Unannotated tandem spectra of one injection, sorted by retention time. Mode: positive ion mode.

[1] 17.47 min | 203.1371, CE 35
159.1223 (100), 175.0302 (84), 175.9732 (45), 86.0123 (32), 147.1762 (23), 168.1761 (20), 186.0978 (20), 160.9631 (12), 133.1465 (12), 193.1246 (7), 166.8918 (4), 88.9679 (4)

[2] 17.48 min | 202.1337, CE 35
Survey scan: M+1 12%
175.0153 (100), 173.9921 (90), 159.0682 (74), 193.1411 (47), 183.8931 (38), 130.0642 (28), 166.1791 (27), 146.1146 (15), 158.1619 (14), 156.0290 (14), 105.1291 (12), 172.2200 (11), 147.9769 (9), 118.9570 (9), 160.0133 (9), 95.9585 (5), 138.0188 (5), 77.0758 (4), 150.1411 (4)

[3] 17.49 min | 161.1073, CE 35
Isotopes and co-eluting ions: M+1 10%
144.0933 (100)

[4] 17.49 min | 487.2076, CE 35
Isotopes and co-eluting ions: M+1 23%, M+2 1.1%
161.1790 (100), 144.1463 (90)

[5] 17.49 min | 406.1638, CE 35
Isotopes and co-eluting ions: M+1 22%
259.1190 (100), 388.1538 (4)

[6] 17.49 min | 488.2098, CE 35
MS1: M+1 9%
161.0824 (100), 144.0721 (94), 162.0872 (61), 145.0822 (56), 142.8508 (11)

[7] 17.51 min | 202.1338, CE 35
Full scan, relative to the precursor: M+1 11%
174.1000 (100), 159.1222 (51), 156.1516 (41), 132.1117 (30), 175.0865 (29), 184.1274 (28), 129.9792 (23), 193.1263 (14), 115.0235 (12), 161.0201 (11), 102.1320 (8), 157.0949 (8), 165.9148 (8), 185.0673 (7), 160.1626 (6), 131.1159 (5)

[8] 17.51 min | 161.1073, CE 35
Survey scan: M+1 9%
144.1120 (100)

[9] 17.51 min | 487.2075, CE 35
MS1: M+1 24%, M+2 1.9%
161.0667 (100), 144.1646 (89)

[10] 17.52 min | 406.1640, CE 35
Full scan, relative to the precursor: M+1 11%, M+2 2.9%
259.1267 (100), 388.1623 (4)

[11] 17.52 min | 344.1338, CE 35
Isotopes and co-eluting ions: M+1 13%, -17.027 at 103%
165.0597 (100), 147.0994 (73), 308.9237 (14), 180.1437 (12), 181.9872 (7)

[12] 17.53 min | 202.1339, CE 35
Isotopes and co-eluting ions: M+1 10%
174.0823 (100), 175.0973 (55), 184.1662 (34), 156.0613 (33), 159.1634 (29), 167.1104 (25), 166.1037 (22), 185.1413 (16), 88.0403 (13), 131.9890 (12), 129.9534 (8), 193.0104 (6), 112.9825 (6), 160.0416 (5)

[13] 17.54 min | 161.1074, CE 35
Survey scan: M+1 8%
144.1125 (100)

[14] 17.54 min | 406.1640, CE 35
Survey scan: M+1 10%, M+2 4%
259.1565 (100), 388.1296 (5)

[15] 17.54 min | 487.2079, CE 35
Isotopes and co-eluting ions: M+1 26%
161.0621 (100), 144.1479 (88), 143.1789 (8), 325.2957 (6)

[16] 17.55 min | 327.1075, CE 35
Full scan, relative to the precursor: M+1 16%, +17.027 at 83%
250.9406 (100), 284.0848 (38), 309.1824 (33), 174.9966 (25), 165.1370 (18), 233.1980 (12), 283.1111 (11), 133.1538 (9), 221.1936 (6), 215.1914 (5), 317.7276 (5), 318.3504 (5), 177.2296 (4), 147.0807 (4), 281.3387 (4), 290.7724 (4), 270.2888 (4), 189.0971 (3)

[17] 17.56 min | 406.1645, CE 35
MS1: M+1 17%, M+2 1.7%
259.1628 (100), 388.1669 (6)

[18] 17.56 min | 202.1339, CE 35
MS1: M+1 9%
175.0551 (100), 174.1277 (93), 184.1694 (60), 192.7760 (45), 166.0689 (36), 159.1134 (36), 138.1042 (35), 155.9560 (32), 167.1746 (31), 132.1128 (19), 161.0709 (18), 130.0901 (15), 99.0979 (9), 135.1571 (6), 86.0516 (5), 97.1078 (4), 187.0726 (3)

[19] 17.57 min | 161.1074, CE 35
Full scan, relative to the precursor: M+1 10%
144.1015 (100)

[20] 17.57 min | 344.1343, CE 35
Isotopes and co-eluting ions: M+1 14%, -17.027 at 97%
165.0426 (100), 147.0564 (72), 309.0934 (16), 180.1190 (11), 182.0733 (9), 308.3578 (3), 327.2883 (3), 276.1042 (3)

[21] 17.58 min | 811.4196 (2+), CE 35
736.7416 (100), 680.2440 (48), 737.4722 (31), 788.5087 (23), 1165.5363 (18), 723.0102 (17), 680.9877 (15), 666.3894 (15), 793.5998 (10), 1222.5431 (8), 1164.5149 (8), 1066.4893 (7), 1166.5083 (6), 727.8271 (4), 728.6493 (4), 1065.4617 (3), 995.4373 (3), 801.7681 (3)

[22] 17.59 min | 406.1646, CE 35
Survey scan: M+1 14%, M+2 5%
259.1175 (100), 388.1470 (7)

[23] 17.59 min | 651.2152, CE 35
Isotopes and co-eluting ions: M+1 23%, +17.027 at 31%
633.2510 (100), 614.9885 (60), 474.2470 (54), 631.6445 (47), 584.2221 (46), 626.4173 (41), 589.6326 (32), 368.0642 (32), 445.2922 (31), 605.1502 (29), 463.0705 (28), 607.5507 (24), 395.6527 (22), 483.0024 (21), 475.1837 (20), 625.2900 (20), 522.3815 (17), 379.3558 (16), 555.9140 (15), 457.2288 (13), 459.3555 (10), 544.4163 (9), 513.6049 (8), 431.9283 (7), 403.9519 (7), 279.3448 (4)

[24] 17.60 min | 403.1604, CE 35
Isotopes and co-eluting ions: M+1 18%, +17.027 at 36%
367.1734 (100), 394.8120 (82), 243.0267 (40), 375.3235 (36), 386.8195 (26), 205.1850 (24), 331.9858 (20), 303.2382 (19), 271.2394 (15), 184.2169 (14), 385.4760 (13), 280.1416 (12), 172.9055 (12), 359.3317 (11)

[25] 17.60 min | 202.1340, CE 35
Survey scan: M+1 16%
174.1301 (100), 184.0878 (72), 159.0859 (60), 156.1914 (26), 167.0444 (25), 160.0331 (22), 130.1170 (22), 185.0911 (19), 145.0763 (17), 133.1673 (15), 165.9004 (14), 132.1528 (14), 193.8129 (7), 109.9750 (7), 114.0062 (7), 181.1396 (7), 145.9751 (6), 175.0781 (6), 165.2044 (6), 169.9732 (6), 157.1254 (5), 193.1972 (4), 138.1317 (4)

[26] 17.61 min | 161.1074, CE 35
144.1436 (100)

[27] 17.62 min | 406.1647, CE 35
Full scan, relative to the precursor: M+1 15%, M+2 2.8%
259.1612 (100), 388.1597 (9), 277.0002 (5)

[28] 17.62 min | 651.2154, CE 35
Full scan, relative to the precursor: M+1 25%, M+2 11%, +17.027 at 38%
589.2064 (100), 549.0124 (37), 601.8461 (32), 633.3846 (32), 489.4318 (31), 565.2457 (31), 463.0881 (28), 580.8328 (23), 625.3022 (22), 607.3588 (20), 508.2399 (19), 456.2793 (18), 310.1186 (16), 415.2351 (16), 435.2368 (15), 439.1943 (15), 619.3745 (15), 255.0988 (14), 634.3964 (12), 296.2863 (12), 294.0324 (11), 424.8788 (9), 441.4321 (8), 279.2884 (7), 470.9703 (6), 459.2357 (4), 394.1679 (4)

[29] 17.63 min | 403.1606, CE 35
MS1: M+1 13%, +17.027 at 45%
271.1985 (100), 316.9770 (95), 342.1551 (81), 285.2372 (79), 384.9669 (77), 359.1108 (75), 241.0768 (60), 376.2383 (55), 342.8077 (55), 356.3074 (49), 305.3001 (40), 265.1890 (37), 289.3063 (35), 230.0585 (21), 274.2672 (19)

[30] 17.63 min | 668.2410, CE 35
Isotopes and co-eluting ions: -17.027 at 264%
410.7950 (100), 392.9010 (69), 231.0758 (28), 374.7228 (27), 362.9754 (16), 249.0060 (12), 345.1694 (10), 380.9088 (9), 542.4310 (7), 611.5928 (7), 392.0361 (7), 543.0891 (7), 475.2349 (6), 213.1037 (5), 488.9381 (4), 273.1523 (4), 518.9520 (3), 271.1524 (3)

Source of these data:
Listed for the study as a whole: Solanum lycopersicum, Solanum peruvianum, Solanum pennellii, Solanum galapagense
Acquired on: LTQ-FT (Thermo Fisher Scientific)
This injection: cultivar: LA1408; tissue: fruit; organism: Solanum galapagense
Title: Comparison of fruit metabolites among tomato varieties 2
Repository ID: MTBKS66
